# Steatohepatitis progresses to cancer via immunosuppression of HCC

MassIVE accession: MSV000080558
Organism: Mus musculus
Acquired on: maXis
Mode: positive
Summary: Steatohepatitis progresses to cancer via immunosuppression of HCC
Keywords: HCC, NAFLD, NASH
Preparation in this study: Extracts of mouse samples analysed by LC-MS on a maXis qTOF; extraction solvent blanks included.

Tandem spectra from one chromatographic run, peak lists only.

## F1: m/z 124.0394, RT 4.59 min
80.0495: 553; 124.0399: 9999

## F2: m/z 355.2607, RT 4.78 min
119.0865: 788; 145.0996: 607; 159.1107: 473; 167.1065: 654; 175.1464: 591;
181.1229: 489; 185.1285: 378; 199.1502: 512; 213.1617: 685; 227.1783: 929;
245.1521: 402; 259.1710: 496; 269.1028: 662; 305.1247: 489; 345.1390: 386;
353.1861: 504; 353.2297: 7641; 355.2576: 9999

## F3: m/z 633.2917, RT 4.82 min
129.1047: 1590; 204.0663: 1608; 285.1259: 1850; 289.1588: 3003; 305.1486: 1315;
345.1419: 2337; 402.1813: 1997; 403.1852: 1559; 455.3056: 1185; 459.1754: 1396;
460.1830: 3506; 461.1988: 2954; 536.2263: 1639; 539.3025: 1201; 601.2680: 4755;
602.2650: 2793; 631.2737: 2175; 633.2953: 9999

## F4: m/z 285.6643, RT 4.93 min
81.0720: 1764; 144.0670: 1250; 147.1186: 1164; 183.0871: 1267; 191.1042: 1078;
200.1131: 1130; 206.1150: 3750; 215.1203: 3408; 224.0941: 1147; 224.1241: 9999;
233.1310: 6952; 242.1370: 6747; 245.1395: 1096; 251.1408: 6406; 260.1448: 7929;
263.1469: 1489; 272.1553: 7206; 274.1598: 1489

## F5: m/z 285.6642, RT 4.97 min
157.0187: 1147; 159.1176: 1307; 200.1100: 1629; 206.1126: 3803; 215.1183: 7465;
224.1233: 9999; 233.1304: 8490; 235.1258: 1227; 242.1349: 4668; 251.1413: 5068;
254.1485: 1971; 259.0960: 1328; 260.1426: 3923; 263.1507: 1368; 271.1199: 1227;
272.1544: 4123; 274.1580: 4284; 283.1638: 1589

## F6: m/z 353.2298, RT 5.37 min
100.9738: 879; 109.0657: 732; 149.1324: 900; 161.0481: 879; 173.0948: 711;
193.1232: 1632; 217.1406: 732; 241.1641: 816; 269.1895: 879; 271.2122: 1150;
293.2496: 1046; 301.1182: 732; 310.2744: 1150; 333.2057: 1234; 335.1820: 1004;
336.9965: 753; 351.2170: 2218; 353.2259: 9999

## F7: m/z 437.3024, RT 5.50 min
84.0847: 5583; 95.0859: 4331; 107.0858: 4416; 135.1200: 4915; 159.0848: 3666;
161.1284: 5752; 173.1313: 9999; 175.1499: 3666; 185.1342: 3832; 187.1454: 8500;
203.1752: 3750; 229.1417: 3832; 257.0925: 4250; 261.1454: 3500; 415.2382: 3416;
418.2548: 3666; 435.2215: 4581; 435.2997: 8581

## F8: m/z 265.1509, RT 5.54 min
105.0712: 1849; 160.1218: 1192; 170.0758: 1144; 177.0823: 1800; 178.1019: 1509;
187.0889: 1435; 197.1084: 1095; 211.1223: 1216; 215.1183: 2239; 224.1261: 9999;
229.0744: 1241; 233.1306: 4526; 234.1298: 1265; 239.1772: 1533; 242.1363: 3989;
251.1402: 1582; 254.1382: 1703; 263.1525: 3308

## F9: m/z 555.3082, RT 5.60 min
85.0297: 1070; 121.0993: 325; 122.0287: 585; 130.0841: 370; 173.1357: 458;
274.1104: 645; 333.2044: 839; 334.2082: 298; 378.2516: 320; 499.3035: 618;
506.8066: 287; 536.2906: 425; 537.2946: 320; 552.3132: 679; 552.3725: 574;
553.3083: 342; 553.3412: 441; 555.3079: 9999

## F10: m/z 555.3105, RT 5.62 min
85.0290: 756; 95.0864: 732; 113.0620: 462; 135.1152: 812; 144.0791: 470;
145.0275: 485; 148.1002: 478; 157.0476: 446; 177.0538: 518; 189.1608: 605;
333.2039: 1091; 517.3150: 478; 552.3365: 693; 552.3954: 454; 553.2593: 900;
553.3389: 669; 553.3855: 510; 555.3085: 9999

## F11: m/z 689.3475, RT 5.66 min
146.0582: 1232; 183.1712: 1183; 227.1461: 2440; 285.0759: 3069; 319.2430: 1352;
337.2552: 3816; 462.2658: 9999; 463.2743: 2342; 480.2764: 1352; 628.4036: 1401;
653.3334: 4130; 671.3356: 7148; 672.3259: 1183; 672.3466: 1643; 682.0186: 1908;
686.3920: 1183; 687.3880: 2463; 689.3456: 5195

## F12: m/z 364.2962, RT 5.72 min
95.0907: 938; 103.0411: 801; 135.1193: 846; 156.0831: 755; 191.1446: 984;
206.2048: 801; 267.2244: 801; 291.2812: 3044; 302.2450: 732; 305.2502: 1305;
320.3022: 938; 322.2962: 824; 333.6775: 801; 336.1814: 755; 349.3260: 938;
349.6612: 824; 356.6958: 801; 364.2981: 9999
